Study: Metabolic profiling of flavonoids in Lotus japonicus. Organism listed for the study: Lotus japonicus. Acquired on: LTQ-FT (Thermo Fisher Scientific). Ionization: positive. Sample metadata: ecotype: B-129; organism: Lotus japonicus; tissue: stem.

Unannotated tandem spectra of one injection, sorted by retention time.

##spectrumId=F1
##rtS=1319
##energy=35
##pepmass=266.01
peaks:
* 249.06=100

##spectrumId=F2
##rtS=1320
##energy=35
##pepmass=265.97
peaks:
* 249.15=100

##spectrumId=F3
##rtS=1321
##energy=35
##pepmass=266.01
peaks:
* 249.03=100

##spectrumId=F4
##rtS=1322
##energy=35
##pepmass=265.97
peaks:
* 249.00=100

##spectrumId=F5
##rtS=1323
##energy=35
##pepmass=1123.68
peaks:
* 994.63=8
* 995.67=5
* 1037.63=4
* 1038.58=3
* 1065.65=100
* 1066.64=63
* 1067.72=19
* 1095.57=4
* 1105.64=21
* 1106.68=15
* 1107.74=5

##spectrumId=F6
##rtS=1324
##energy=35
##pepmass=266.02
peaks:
* 249.04=100

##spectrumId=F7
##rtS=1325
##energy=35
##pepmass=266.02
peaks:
* 248.52=6
* 249.14=100

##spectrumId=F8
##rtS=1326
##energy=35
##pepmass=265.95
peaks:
* 248.52=8
* 249.15=100

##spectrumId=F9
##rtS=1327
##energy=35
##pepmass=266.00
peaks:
* 249.05=100

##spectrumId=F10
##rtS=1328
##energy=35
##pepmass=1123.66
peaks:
* 994.55=5
* 995.57=4
* 1037.65=4
* 1065.59=100
* 1066.62=61
* 1067.67=17
* 1095.57=5
* 1105.65=25
* 1106.64=13
* 1107.75=4

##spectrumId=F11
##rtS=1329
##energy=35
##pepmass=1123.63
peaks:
* 994.56=6
* 995.52=3
* 1037.66=4
* 1065.60=100
* 1066.62=66
* 1067.70=18
* 1096.66=3
* 1105.64=25
* 1106.67=18
* 1107.75=4

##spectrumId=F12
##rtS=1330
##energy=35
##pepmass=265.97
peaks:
* 249.09=100

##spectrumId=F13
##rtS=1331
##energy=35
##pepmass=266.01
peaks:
* 249.03=100

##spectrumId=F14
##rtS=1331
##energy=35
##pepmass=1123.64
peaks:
* 994.55=7
* 995.59=4
* 1037.57=4
* 1065.62=100
* 1066.59=62
* 1067.69=20
* 1105.68=26
* 1106.69=15
* 1107.66=5

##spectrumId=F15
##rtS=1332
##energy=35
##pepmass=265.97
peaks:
* 249.08=100

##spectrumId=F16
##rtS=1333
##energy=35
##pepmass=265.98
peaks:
* 249.16=100

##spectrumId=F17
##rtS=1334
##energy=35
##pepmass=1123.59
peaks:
* 994.58=9
* 995.57=5
* 1037.61=4
* 1065.60=100
* 1066.61=64
* 1067.70=21
* 1105.58=22
* 1106.64=16
* 1107.70=5

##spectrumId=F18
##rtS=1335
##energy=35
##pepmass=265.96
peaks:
* 249.04=100

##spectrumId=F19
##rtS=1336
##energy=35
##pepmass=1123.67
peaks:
* 994.59=7
* 995.60=5
* 1065.63=100
* 1066.64=58
* 1067.64=19
* 1095.58=4
* 1105.64=24
* 1106.66=14
* 1107.74=6

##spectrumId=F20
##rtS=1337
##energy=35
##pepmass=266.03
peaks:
* 249.03=100

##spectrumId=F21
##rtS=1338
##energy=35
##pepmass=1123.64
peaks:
* 994.57=6
* 995.55=5
* 1037.55=3
* 1065.62=100
* 1066.64=53
* 1067.67=19
* 1095.64=3
* 1105.63=23
* 1106.67=15
* 1107.78=5

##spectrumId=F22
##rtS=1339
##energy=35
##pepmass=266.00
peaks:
* 249.06=100

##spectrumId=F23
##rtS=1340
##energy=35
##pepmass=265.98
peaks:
* 249.06=100

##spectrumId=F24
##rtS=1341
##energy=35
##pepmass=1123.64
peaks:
* 994.53=7
* 995.60=4
* 1037.65=4
* 1038.58=3
* 1065.65=100
* 1066.63=58
* 1067.65=17
* 1095.64=3
* 1105.69=23
* 1106.70=13
* 1107.78=5

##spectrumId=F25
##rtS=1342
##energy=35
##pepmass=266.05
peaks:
* 249.16=100

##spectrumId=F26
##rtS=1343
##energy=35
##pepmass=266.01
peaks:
* 249.14=100

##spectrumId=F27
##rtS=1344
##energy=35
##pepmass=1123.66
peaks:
* 994.60=8
* 995.62=6
* 1037.70=3
* 1065.60=100
* 1066.64=63
* 1067.70=19
* 1105.66=24
* 1106.70=13
* 1107.70=5

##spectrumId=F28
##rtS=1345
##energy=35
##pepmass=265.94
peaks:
* 249.06=100

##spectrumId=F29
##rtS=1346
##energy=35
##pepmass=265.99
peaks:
* 249.11=100

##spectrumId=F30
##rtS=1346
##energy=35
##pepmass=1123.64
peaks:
* 994.57=11
* 995.63=3
* 1037.61=4
* 1065.63=100
* 1066.63=62
* 1067.67=21
* 1095.59=4
* 1105.65=25
* 1106.69=14
* 1107.76=5
